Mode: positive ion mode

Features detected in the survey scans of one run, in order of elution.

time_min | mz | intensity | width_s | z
19.04 | 210.940 | 4.1e0 | 6 | -
19.06 | 146.948 | 2.0e1 | 3 | -
19.06 | 137.962 | 5.1e0 | 2 | -
19.08 | 125.991 | 3.0e0 | 5 | -
19.08 | 175.066 | 2.0e0 | 5 | -
19.09 | 163.117 | 8.1e0 | 4 | -
19.09 | 165.059 | 4.6e0 | 4 | -
19.09 | 102.084 | 4.1e0 | 6 | -
19.09 | 101.937 | 4.1e0 | 4 | -
19.10 | 135.951 | 4.3e1 | 14 | -
19.10 | 128.959 | 2.9e1 | 5 | -
19.10 | 101.035 | 3.0e0 | 4 | -
19.11 | 297.069 | 4.1e0 | 3 | -
19.14 | 100.933 | 1.4e1 | 11 | -
19.16 | 114.970 | 1.1e1 | 4 | -
19.16 | 111.985 | 6.1e0 | 6 | -
19.16 | 151.978 | 3.0e0 | 4 | -
19.18 | 130.967 | 2.9e1 | 9 | -
19.18 | 112.961 | 7.6e0 | 2 | -
19.18 | 153.954 | 4.1e0 | 4 | -
19.19 | 118.944 | 4.4e1 | 9 | -
19.20 | 107.953 | 2.2e1 | 13 | -
19.20 | 119.960 | 3.0e0 | 5 | -
19.21 | 158.967 | 6.6e1 | 14 | -
19.21 | 105.961 | 5.1e0 | 5 | -
19.21 | 260.852 | 5.1e0 | 5 | -
19.22 | 137.974 | 5.1e0 | 8 | -
19.23 | 265.853 | 4.1e0 | 4 | -
19.24 | 159.970 | 1.2e1 | 4 | -
19.24 | 436.363 | 2.0e0 | 3 | -
19.25 | 112.959 | 6.1e0 | 3 | -
19.26 | 143.964 | 2.8e1 | 8 | -
19.27 | 163.948 | 1.4e1 | 4 | -
19.27 | 191.937 | 3.0e0 | 5 | -
19.28 | 186.955 | 1.7e1 | 3 | -
19.28 | 119.048 | 2.0e0 | 6 | -
19.29 | 182.985 | 7.1e0 | 4 | -
19.30 | 100.937 | 1.2e1 | 4 | -
19.31 | 115.986 | 6.1e0 | 3 | -
19.31 | 130.969 | 3.1e1 | 5 | -
19.32 | 163.955 | 1.3e1 | 6 | -
19.33 | 114.084 | 5.9e0 | 6 | -
19.33 | 125.980 | 4.1e0 | 5 | -
19.34 | 157.038 | 3.0e0 | 4 | -
19.35 | 131.976 | 4.1e0 | 3 | -
19.35 | 131.932 | 3.0e0 | 4 | -
19.36 | 145.940 | 4.3e1 | 4 | -
19.36 | 117.936 | 3.9e1 | 4 | -
19.36 | 116.962 | 5.9e0 | 5 | -
19.37 | 159.967 | 1.5e1 | 2 | -
19.37 | 154.969 | 5.4e0 | 5 | -
19.37 | 102.083 | 5.1e0 | 6 | -
19.37 | 138.972 | 3.0e0 | 3 | -
19.38 | 158.023 | 3.0e0 | 4 | -
19.39 | 105.960 | 6.1e0 | 4 | -
19.39 | 217.873 | 5.1e0 | 4 | -
19.42 | 175.046 | 3.0e0 | 4 | -
19.43 | 128.952 | 4.4e1 | 11 | -
19.43 | 414.753 | 3.0e0 | 5 | -
19.47 | 146.938 | 1.1e1 | 5 | -
